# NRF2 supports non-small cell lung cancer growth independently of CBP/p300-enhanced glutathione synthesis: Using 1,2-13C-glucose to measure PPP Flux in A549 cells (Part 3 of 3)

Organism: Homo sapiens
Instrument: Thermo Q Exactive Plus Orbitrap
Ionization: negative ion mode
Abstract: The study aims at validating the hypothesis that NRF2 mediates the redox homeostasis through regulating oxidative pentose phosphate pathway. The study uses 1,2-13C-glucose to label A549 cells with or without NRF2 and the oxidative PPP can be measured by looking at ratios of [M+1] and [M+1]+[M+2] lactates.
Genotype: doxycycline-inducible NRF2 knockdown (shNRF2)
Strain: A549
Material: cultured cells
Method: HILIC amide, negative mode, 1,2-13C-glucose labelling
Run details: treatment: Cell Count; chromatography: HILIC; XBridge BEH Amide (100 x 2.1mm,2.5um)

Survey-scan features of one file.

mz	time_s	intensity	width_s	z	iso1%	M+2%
187.110	127	3.6e5	2	-	-	-
125.096	127	2.3e6	1	-	-	-
166.017	127	2.1e6	4	-	-	-
169.833	127	1.7e6	25	-	-	-
127.896	127	1.0e6	15	-	-	-
96.921	128	1.5e6	10	-	-	-
134.896	128	4.3e5	6	-	-	-
350.867	128	6.1e5	26	-	-	-
142.123	128	5.8e5	3	-	-	-
115.014	128	5.5e5	5	-	-	-
155.865	128	3.7e5	12	-	-	-
125.096	128	3.3e6	2	1	8	-
348.870	128	2.7e6	35	-	-	-
187.110	128	8.6e5	3	-	-	-
178.050	128	7.2e5	6	-	-	-
286.039	128	4.1e5	4	-	-	-
201.026	128	3.8e5	6	-	-	-
158.020	129	4.5e5	6	-	-	-
168.102	129	3.1e5	3	-	-	-
61.987	130	1.7e6	6	-	-	-
158.938	130	1.4e6	30	-	-	-
132.899	130	9.1e5	61	-	-	-
135.894	130	1.7e6	65	-	-	-
138.859	130	4.5e5	52	-	-	-
136.891	130	4.6e6	24	-	-	-
136.862	131	2.1e6	58	-	-	-
134.046	131	1.7e6	22	-	-	-
145.024	131	3.4e5	5	-	-	-
137.891	132	5.7e5	66	-	-	-
249.100	132	3.8e5	10	-	-	-
357.835	132	6.3e5	45	-	-	-
258.135	132	4.7e5	2	-	-	-
355.838	132	5.8e5	45	-	-	-
188.092	132	4.1e5	30	-	-	-
554.345	132	3.0e5	2	-	-	-
123.901	133	4.3e6	2	-	-	-
384.251	134	1.3e6	3	1	26	-
216.124	134	4.0e5	3	-	-	-
123.901	134	4.0e6	4	-	-	-
115.039	134	3.8e5	5	-	-	-
155.001	135	6.1e5	16	-	-	-
248.960	135	5.4e5	171	-	-	-
279.039	135	3.2e5	7	-	-	-
164.983	136	4.2e5	14	-	-	-
135.030	136	3.1e5	7	-	-	-
242.961	136	7.1e5	22	-	-	-
79.956	136	3.9e5	13	-	-	-
96.921	137	1.5e6	2	-	-	-
166.017	137	2.8e6	59	-	-	-
245.034	137	1.6e6	17	-	-	-
163.987	137	3.1e5	9	-	-	-
116.927	137	1.3e6	10	-	-	-
247.032	137	5.2e5	12	-	-	-
277.942	137	4.8e5	16	-	-	-
266.998	137	4.5e5	17	-	-	-
241.965	137	3.9e5	22	-	-	-
252.069	137	3.3e5	9	-	-	-
90.018	138	2.6e6	3	-	-	-
123.901	139	3.7e6	3	-	-	-
96.921	139	1.7e6	2	-	-	-
61.987	139	1.6e6	8	-	-	-
174.964	139	1.2e6	20	-	-	-
250.072	139	1.1e6	8	-	-	-
259.095	139	1.0e6	7	1	12	35
82.953	139	1.0e6	36	-	-	-
278.938	139	7.6e5	22	-	-	-
150.024	139	5.3e5	6	-	-	-
176.961	139	4.9e5	18	-	-	-
384.251	139	4.4e5	2	-	-	-
249.098	139	3.5e5	3	-	-	-
173.967	139	3.3e5	17	-	-	-
379.201	139	2.1e6	3	1	22	31
148.027	139	1.6e6	6	-	-	-
303.013	139	1.3e6	45	-	-	-
135.970	139	9.1e5	52	-	-	-
305.010	139	5.1e5	19	-	-	-
168.066	139	4.5e5	10	-	-	-
84.950	139	4.2e5	18	-	-	-
258.135	139	4.2e5	2	-	-	-
96.968	140	1.1e6	7	-	-	-
325.214	140	5.7e5	3	1	21	-
302.066	140	3.7e5	7	-	-	-
213.017	140	3.4e5	8	-	-	-
207.029	140	6.2e5	3	1	15	-
514.350	140	5.2e5	7	1	44	-
96.959	140	2.9e5	31	-	-	-
112.050	140	2.8e6	7	1	5	-
275.036	141	5.3e5	31	-	-	-
187.060	141	3.3e5	11	-	-	-
158.020	141	3.2e6	5	1	5	-
61.987	141	1.5e6	5	-	-	-
278.975	141	6.9e5	22	-	-	-
398.105	141	3.3e5	24	-	-	-
90.018	142	2.0e6	3	-	-	-
96.921	142	1.7e6	3	-	-	-
249.977	142	1.6e6	174	-	-	-
249.970	142	5.7e5	168	-	-	-
134.896	142	3.6e5	2	-	-	-
115.014	142	1.6e6	6	-	-	-
222.990	142	5.3e5	21	-	-	-
280.935	142	3.2e5	21	-	-	-
276.978	142	1.7e6	21	-	-	-
236.928	142	3.8e5	27	-	-	-
313.909	142	3.5e5	19	-	-	-
173.004	142	3.2e5	43	-	-	-
208.934	143	1.9e6	40	-	-	-
281.055	143	6.0e5	6	-	-	-
711.492	143	3.9e5	3	-	-	-
183.015	143	3.6e5	2	-	-	-
302.928	143	6.2e5	21	-	-	-
277.978	143	3.9e5	19	-	-	-
257.939	144	1.8e6	57	-	-	-
301.932	144	3.1e5	20	-	-	-
234.931	144	8.6e5	42	-	-	-
123.901	144	2.8e6	2	-	-	-
124.990	144	5.6e5	36	-	-	-
356.916	144	5.4e5	20	-	-	-
275.982	144	5.1e5	21	-	-	-
90.018	144	1.7e6	5	-	-	-
251.945	144	8.2e5	27	-	-	-
199.953	144	7.9e5	43	-	-	-
331.919	144	5.6e5	30	-	-	-
355.919	144	2.9e5	19	-	-	-
259.936	145	6.0e5	56	-	-	-
380.906	145	4.6e5	17	1	26	-
248.985	145	5.7e5	101	-	-	-
249.097	146	3.0e5	3	-	-	-
330.919	146	2.2e6	36	-	-	-
192.060	146	1.3e6	29	-	-	-
332.916	146	9.4e5	30	-	-	-
162.041	146	3.6e5	7	-	-	-
96.921	146	1.5e6	2	-	-	-
191.057	146	5.6e5	22	-	-	-
192.050	146	3.0e5	17	-	-	-
253.942	147	5.8e5	22	-	-	-
252.942	147	3.0e6	38	-	-	-
200.951	147	5.3e5	38	-	-	-
137.986	147	4.4e5	19	-	-	-
136.891	147	3.3e6	33	-	-	-
123.901	147	2.7e6	2	-	-	-
329.923	147	6.4e5	25	-	-	-
134.896	147	3.6e5	1	-	-	-
96.921	147	1.5e6	2	-	-	-
254.939	147	1.2e6	27	-	-	-
259.921	148	3.4e5	44	-	-	-
216.965	148	3.2e5	18	-	-	-
61.987	148	1.2e6	12	-	-	-
247.050	149	7.1e5	10	-	-	-
245.043	149	3.0e5	9	-	-	-
125.899	149	8.8e5	20	-	-	-
123.901	149	2.4e6	2	-	-	-
314.906	149	5.4e5	36	-	-	-
311.912	150	3.2e5	39	-	-	-
197.957	150	1.8e6	44	-	-	-
112.014	151	4.9e5	13	-	-	-
96.921	151	1.7e6	3	-	-	-
108.901	151	1.1e6	25	-	-	-
110.898	151	7.7e5	18	-	-	-
90.018	152	1.3e6	4	-	-	-
312.909	152	1.2e6	44	-	-	-
257.925	152	5.6e5	43	-	-	-
208.074	152	6.1e5	6	1	14	37
172.097	152	3.6e6	7	1	9	-
123.901	152	2.2e6	4	-	-	-
286.912	152	3.6e5	34	-	-	-
114.935	153	2.9e5	7	-	-	-
173.045	153	3.9e5	30	-	-	-
194.040	153	4.4e5	45	-	-	-
300.968	153	4.3e5	21	-	-	-
471.943	153	3.9e5	39	-	-	-
97.003	154	1.5e6	2	-	-	-
192.033	154	7.7e5	49	-	-	-
114.030	155	2.7e6	2	1	4	-
199.804	155	3.2e5	26	-	-	-
123.901	155	2.1e6	5	-	-	-
96.921	155	1.4e6	2	-	-	-
193.013	155	1.3e6	7	1	6	34
60.016	156	4.5e6	1	-	-	-
114.030	156	3.0e6	3	-	-	-
195.810	156	5.0e5	25	-	-	-
197.807	156	5.9e5	27	-	-	-
60.016	157	4.8e6	3	-	-	-
97.003	157	1.8e6	4	1	4	-
90.018	157	1.1e6	10	-	-	-
147.046	157	5.3e5	9	-	-	-
328.998	157	4.6e5	8	-	-	-
158.033	157	4.0e5	7	-	-	-
303.002	157	3.6e5	8	-	-	-
249.100	157	3.5e5	10	-	-	-
224.028	157	2.0e6	8	-	-	-
96.921	157	1.4e6	1	-	-	-
207.013	157	1.3e6	8	1	5	5
163.006	157	8.3e5	8	-	-	-
60.016	157	4.5e6	1	-	-	-
206.017	158	4.0e5	7	-	-	-
157.027	158	8.5e5	8	-	-	-
181.071	158	3.8e5	8	-	-	-
226.023	158	3.7e5	8	-	-	-
159.024	158	3.3e5	8	-	-	-
251.094	159	6.5e5	6	-	-	-
